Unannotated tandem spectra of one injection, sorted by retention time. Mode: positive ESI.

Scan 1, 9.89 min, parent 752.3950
strong (>30%): 712.383 711.383 710.382 709.379
medium (5-30%): 750.485 749.541 748.556 693.352 640.402 614.909 575.293 545.152 537.198 535.272 427.335 412.102 379.147 345.020 330.232 291.229 226.953 197.970

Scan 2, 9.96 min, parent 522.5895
strong (>30%): 522.595
weak (<5%): 520.577 520.335 518.854 518.818 513.816 501.462 485.775 479.501 474.311 453.185 411.179 320.863 270.314 270.286 269.874 264.280 254.076 242.288 214.220 184.892 177.108

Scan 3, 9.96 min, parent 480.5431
strong (>30%): 480.548
medium (5-30%): 478.329 444.294
weak (<5%): 478.277 478.177 464.703 442.293 441.288 435.082 367.166 357.175 317.006 256.320 253.074 242.285 228.271 223.096 203.079 155.142

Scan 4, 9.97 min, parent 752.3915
strong (>30%): 712.386 711.374 710.376 709.378
medium (5-30%): 713.393 709.467 693.354 681.288 669.182 586.419 413.140 410.337 378.239 277.018 235.908 231.264 226.956 208.969 182.015 150.053 129.987 57.922

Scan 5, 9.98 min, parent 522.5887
strong (>30%): 522.596
medium (5-30%): 270.313
weak (<5%): 520.723 520.577 520.188 519.348 518.846 506.515 485.283 472.903 464.520 455.308 420.257 412.210 388.845 285.305 271.318 252.872 226.950 184.890 141.168 119.089

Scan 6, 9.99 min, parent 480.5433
strong (>30%): 480.548
medium (5-30%): 477.315 441.288 270.325
weak (<5%): 478.947 476.581 475.912 473.064 444.806 414.358 381.338 373.212 366.899 283.164 281.131 256.288 235.050 228.261 213.068 174.956 158.066 149.026

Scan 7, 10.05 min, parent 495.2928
strong (>30%): 495.300
medium (5-30%): 226.953
weak (<5%): 493.277 493.220 492.559 492.334 471.816 464.786 463.774 455.115 434.063 409.770 392.318 379.802 362.929 345.164 316.812 256.257 242.288 227.953 199.007 166.088

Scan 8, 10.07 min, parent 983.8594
strong (>30%): 511.565 510.561 508.580
medium (5-30%): 980.896 940.957 722.187 683.302 513.279 512.564 512.375 509.585 498.887 495.291 493.551 480.557 479.332 378.984 362.204 327.208 254.283 226.956 213.145

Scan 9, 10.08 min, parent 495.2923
strong (>30%): 495.299
weak (<5%): 493.556 493.220 492.797 492.547 490.520 489.797 486.908 465.238 463.277 446.998 446.881 371.094 362.923 350.292 340.343 333.734 318.124 270.323 237.808 226.951 158.964

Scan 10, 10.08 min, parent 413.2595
strong (>30%): 413.264
medium (5-30%): 411.484 411.209 410.480 371.169 349.187 341.156 331.277 323.256 304.132 302.925 302.139 301.144 268.278 127.111 109.102

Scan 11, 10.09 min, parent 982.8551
strong (>30%): 511.565 510.559 508.583
medium (5-30%): 982.862 980.909 513.589 512.567 509.583 226.948
weak (<5%): 868.829 510.802 510.057 509.542 492.534 481.546 456.831 429.237 362.926 332.909 294.857 258.274 242.924

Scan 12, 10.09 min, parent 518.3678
strong (>30%): 474.326 473.316 452.379 451.373 362.184 361.194 270.310 226.948 158.965
medium (5-30%): 516.346 515.381 503.301 497.345 485.797 455.785 413.267 318.315 305.164 249.062 242.933 238.256 173.074

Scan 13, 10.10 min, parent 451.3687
strong (>30%): 451.375
medium (5-30%): 413.263
weak (<5%): 449.193 448.747 448.300 448.264 441.817 427.733 414.270 402.650 386.243 386.173 337.863 320.867 313.818 285.174 282.726 264.921 195.096

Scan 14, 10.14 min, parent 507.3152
strong (>30%): 492.552 286.316 282.314 258.280 255.289 254.282
medium (5-30%): 493.552 470.286 437.228 371.165 324.360 311.348 285.309 256.263 245.097 238.287 228.275 226.949 213.235 211.174 210.116 147.123

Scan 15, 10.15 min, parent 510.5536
strong (>30%): 510.561 508.582
medium (5-30%): 254.284
weak (<5%): 508.706 508.332 507.806 507.323 494.548 493.544 492.547 414.057 353.397 324.365 310.353 286.308 284.292 283.318 282.316 259.278 258.282 240.269 144.140

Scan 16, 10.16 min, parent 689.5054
strong (>30%): 687.456 687.375 686.482 685.411 626.518 619.761 598.323 580.254 557.866 508.195 291.729 290.120 270.173 226.950 220.935 209.033
medium (5-30%): 603.421 515.882 433.786 352.898 231.928 135.002

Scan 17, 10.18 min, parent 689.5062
strong (>30%): 687.557 687.517 686.450 676.889 646.633 525.346 439.171 430.921 421.914 416.883 402.951 401.937 364.321 362.921 332.820 289.178 270.998 261.207 200.121 158.964 127.021 121.029

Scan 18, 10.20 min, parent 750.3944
strong (>30%): 712.380 711.383 710.381 709.378
medium (5-30%): 693.345 226.952
weak (<5%): 747.842 746.846 709.491 695.352 655.316 653.320 480.557 362.926 327.237 320.871 315.079 302.040 209.139 200.951 159.971 158.964

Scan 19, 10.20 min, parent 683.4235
strong (>30%): 683.433
medium (5-30%): 681.488 681.446 681.363 679.468 638.459 618.472 613.454 613.339 550.746 518.207 490.331 437.836 414.956 397.896 397.373 388.861 362.931 329.242 205.092 173.075 158.961

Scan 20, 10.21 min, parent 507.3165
strong (>30%): 507.322 492.545 286.311 282.315 256.260 254.284
medium (5-30%): 504.834 504.410 500.894 493.558 488.447 472.273 459.234 347.263 338.379 337.358 311.932 284.308 247.912 228.097 206.906 158.971

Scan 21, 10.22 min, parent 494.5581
strong (>30%): 494.566
medium (5-30%): 226.953
weak (<5%): 492.803 492.548 491.292 489.820 455.307 362.924 356.920 327.219 326.355 294.944 288.924 271.338 270.317 230.134 209.119 189.105 186.925 173.075 160.977 111.116

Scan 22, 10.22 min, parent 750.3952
strong (>30%): 711.382 710.382 709.381
medium (5-30%): 747.859 746.860 712.381 693.351 158.966
weak (<5%): 747.516 710.468 695.338 694.344 653.326 628.889 346.133 333.065 329.240 304.997 295.192 252.885 189.163 107.966

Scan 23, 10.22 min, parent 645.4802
strong (>30%): 645.489
medium (5-30%): 643.474 643.439 642.425 625.924 583.869 582.398 580.815 575.333 472.274 465.250 442.873 401.924 377.896 320.874 309.329 294.933 284.258 238.908 226.953 159.072 136.108

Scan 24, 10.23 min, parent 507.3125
strong (>30%): 492.548 296.333 282.313 254.284
medium (5-30%): 505.094 504.367 489.252 437.242 373.121 364.826 306.912 304.987 284.293 283.318 271.312 262.904 257.303 255.279 240.267 238.253 216.927 127.149

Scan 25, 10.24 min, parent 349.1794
strong (>30%): 347.179 347.135 339.927 333.205 287.128 171.112 147.996

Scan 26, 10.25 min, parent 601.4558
strong (>30%): 598.528 598.391 598.333 585.796 575.996 515.255 479.190 465.036 401.940 327.900 315.186 315.041 310.690 273.224 265.963 262.924 254.877 243.946 226.952 158.969 142.944 129.987

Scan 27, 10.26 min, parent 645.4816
strong (>30%): 643.367 642.848 623.334 541.350 528.388 484.857 430.943 430.914 404.919 403.235 336.924 315.224 289.003 288.928 281.140 275.119 243.946 226.958 170.971 158.967 107.083 79.871

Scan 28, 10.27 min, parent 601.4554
strong (>30%): 599.579 599.409 598.571 598.390 581.833 566.928 535.268 477.105 475.176 473.257 471.224 469.980 466.226 451.471 415.255 349.172 291.219 226.953 222.185 203.102 169.121 107.079

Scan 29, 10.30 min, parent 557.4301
strong (>30%): 557.436
medium (5-30%): 555.386 554.605 554.376 543.398 488.866 478.305 447.244 445.864 445.213 430.939 371.237 353.074 344.384 314.659 307.090 268.961 237.143 191.175 189.089 171.010 166.167

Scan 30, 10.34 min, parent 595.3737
strong (>30%): 595.380
medium (5-30%): 593.396 593.304 571.295 547.250 531.297 525.292 509.290 491.222 462.785 456.860 448.275 447.917 362.921 336.935 285.302 283.356 270.994 245.222 196.988 165.166 118.981

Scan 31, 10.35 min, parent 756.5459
strong (>30%): 712.385 711.380
medium (5-30%): 756.556 753.500 714.387 713.381 710.385 693.773 690.514 684.417 655.356 648.435 414.299 353.904 336.920 265.961 264.928 226.951 200.957 198.954 171.982 133.088

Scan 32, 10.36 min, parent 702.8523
strong (>30%): 430.915 226.952
medium (5-30%): 699.460 639.411 634.872 567.927 566.892 503.092 500.912 498.901 485.294 431.922 401.946 390.323 362.928 299.172 291.256 279.200 256.219 247.092 158.963 117.089

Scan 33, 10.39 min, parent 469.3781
strong (>30%): 467.833 467.529 467.253 466.538 427.282 283.173 265.963 197.973
medium (5-30%): 466.831 466.326 464.263 455.365 428.296 417.253 399.253 382.113 226.953 182.962 172.113 171.132 166.085 158.967

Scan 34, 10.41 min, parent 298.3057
strong (>30%): 298.310
medium (5-30%): 184.888
weak (<5%): 296.291 296.163 283.198 256.255 253.315 252.874 251.143 239.154 232.982 179.106 158.958

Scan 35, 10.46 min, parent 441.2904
strong (>30%): 439.518 439.273 439.237 438.306 438.237 423.390 421.214 362.336 271.161 254.146 235.909 226.954 222.019 186.223 185.076 107.964
medium (5-30%): 439.353

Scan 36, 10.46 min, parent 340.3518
strong (>30%): 340.356
medium (5-30%): 338.347 338.255 303.283 256.050 208.947 119.081
weak (<5%): 327.199 325.242 322.180 265.136 248.194 238.060

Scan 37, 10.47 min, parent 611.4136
strong (>30%): 611.420
medium (5-30%): 609.477 609.396 609.364 608.942 593.643 576.391 574.338 565.577 524.971 446.860 427.240 391.838 337.135 311.120 270.982 226.951 214.154 200.955 167.131 126.893 122.099

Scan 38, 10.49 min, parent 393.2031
strong (>30%): 393.208
medium (5-30%): 391.239 391.191 390.180 377.280 356.213 226.954 202.898 184.132 175.953 167.100 158.966 149.024 91.951

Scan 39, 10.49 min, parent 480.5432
strong (>30%): 480.549
medium (5-30%): 478.363 477.298 469.198 442.304 441.292 441.123 428.088 413.266 329.165 299.151 298.047 285.211 279.160 275.993 255.277 254.276 244.928 243.290 242.282 221.136 106.947

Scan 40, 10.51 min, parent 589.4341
strong (>30%): 589.441
medium (5-30%): 587.419 463.297 310.312 173.085
weak (<5%): 573.396 525.275 523.310 518.229 374.109 337.160 317.899 226.953 218.924 214.168 188.063 187.093 186.083 184.110 171.066 121.102 111.042

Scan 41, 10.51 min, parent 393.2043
strong (>30%): 393.209
medium (5-30%): 391.188 390.411 390.337 337.181 327.149 325.060 321.294 294.276 259.924 230.103 226.957 149.033

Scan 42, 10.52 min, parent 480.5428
strong (>30%): 480.547 441.294
medium (5-30%): 478.542 478.499 478.318 442.298 435.227 434.339 361.230 347.900 305.274 275.163 275.111 274.121 259.285 257.313 256.301 254.282 210.118 187.066 181.122 158.963

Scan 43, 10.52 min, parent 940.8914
strong (>30%): 523.597 522.595
medium (5-30%): 524.601 226.952 158.965
weak (<5%): 650.852 636.873 556.876 524.658 511.578 509.548 498.912 430.918 407.158 386.188 379.017 378.897 372.912 311.927 282.320 210.052 107.974

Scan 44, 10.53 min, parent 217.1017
strong (>30%): 217.105
medium (5-30%): 215.122 169.516 108.830
weak (<5%): 215.154

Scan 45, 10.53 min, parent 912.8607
strong (>30%): 495.568 494.564
medium (5-30%): 510.560 496.567 226.949
weak (<5%): 909.632 825.554 742.381 711.072 677.792 640.914 563.840 523.604 522.594 515.903 495.298 494.670 488.872 453.841 407.183 304.969

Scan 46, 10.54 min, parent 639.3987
strong (>30%): 639.405
medium (5-30%): 637.365 636.708 636.417 631.932 591.297 575.453 569.315 472.194 401.345 376.190 368.391 300.988 287.147 283.260 265.981 236.927 232.974 227.954 199.097 130.155 109.100

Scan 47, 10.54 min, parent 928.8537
strong (>30%): 511.562 510.560 508.580
medium (5-30%): 523.598 512.569 509.572 495.567 494.563 226.954 158.966
weak (<5%): 864.759 696.804 662.808 594.747 555.375 549.247 548.833 510.816 459.958 441.303 295.103 289.858

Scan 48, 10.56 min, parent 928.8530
strong (>30%): 511.566 510.561
medium (5-30%): 523.596 522.601 509.591 508.582 494.566 226.951
weak (<5%): 894.767 859.535 600.572 524.597 495.558 447.913 441.290 430.910 362.935 331.933 300.970 288.133 286.318 158.965

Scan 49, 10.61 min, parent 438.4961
strong (>30%): 436.809 436.222 419.227 411.448 400.210 371.159 331.169 315.151 304.125 301.207 301.165 300.961 270.320 268.295 266.934 214.249 202.076 189.023 165.091

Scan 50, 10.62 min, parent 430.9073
strong (>30%): 429.320 226.952
medium (5-30%): 429.379 429.292 428.284 427.396 415.245 397.229 362.930 362.203 345.150 311.294 297.209 294.941 293.205 265.962 265.181 227.992 227.073 199.038 158.964 133.083

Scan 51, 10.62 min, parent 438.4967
strong (>30%): 438.502
medium (5-30%): 371.167 320.866
weak (<5%): 370.232 315.151 312.917 306.890 303.140 300.971 273.072 265.965 250.992 225.095 219.962 205.089 189.086 186.218 150.061 149.019

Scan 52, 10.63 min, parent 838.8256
strong (>30%): 702.867 362.922 226.950
medium (5-30%): 794.684 712.405 640.406 634.879 566.888 564.015 498.904 494.560 487.409 458.368 431.925 430.912 419.239 401.947 330.749 296.945 265.974 187.110 90.984

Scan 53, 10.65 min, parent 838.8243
strong (>30%): 226.951
medium (5-30%): 771.482 770.832 702.874 636.890 605.918 566.892 537.939 523.578 498.899 480.556 430.916 423.261 421.237 362.922 360.885 299.164 216.932 192.028 176.027 158.966 122.092

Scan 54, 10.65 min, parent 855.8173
strong (>30%): 441.296
medium (5-30%): 442.300 439.506 438.501 226.953
weak (<5%): 583.874 498.892 443.307 419.322 252.875 175.955 158.966

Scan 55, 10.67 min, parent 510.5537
strong (>30%): 510.559
medium (5-30%): 508.578 441.294
weak (<5%): 508.795 508.333 507.803 507.311 494.456 493.556 492.545 453.790 442.298 380.419 306.898 283.314 282.315 258.275 257.101 255.287 254.282 226.954 197.871

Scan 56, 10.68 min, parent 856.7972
strong (>30%): 442.299 441.296
medium (5-30%): 439.500 438.500 315.151 226.952 158.962
weak (<5%): 566.886 494.574 443.307 440.510 430.907 362.927 311.927 243.948

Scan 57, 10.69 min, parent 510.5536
strong (>30%): 510.559
medium (5-30%): 508.578 441.300 254.285
weak (<5%): 508.926 508.325 507.802 507.323 507.190 493.547 492.547 478.315 442.298 439.145 310.343 286.308 283.320 282.317 268.296 259.281 258.278 215.095

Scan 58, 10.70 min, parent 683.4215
strong (>30%): 683.432
medium (5-30%): 681.547 681.410 680.503 653.764 625.358 610.792 548.971 506.510 481.241 463.039 447.909 431.936 430.895 411.979 362.931 268.127 243.947 228.957 173.116 160.969 158.960

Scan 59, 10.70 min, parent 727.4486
strong (>30%): 727.453
medium (5-30%): 725.369 723.468 686.445 679.340 522.909 459.206 455.278 391.229 388.857 371.154 323.283 306.171 300.894 298.919 291.982 252.877 230.078 226.953 208.150 171.043 158.972

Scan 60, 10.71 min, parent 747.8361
strong (>30%): 711.377 710.380 709.377
medium (5-30%): 693.346
weak (<5%): 712.377 694.347

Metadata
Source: Cyanobacteria
MS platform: maXis
Preparation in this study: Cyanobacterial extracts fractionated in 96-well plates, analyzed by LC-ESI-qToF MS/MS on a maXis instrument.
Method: LC-ESI-qToF MS/MS, maXis
Title: Cyanobacteria
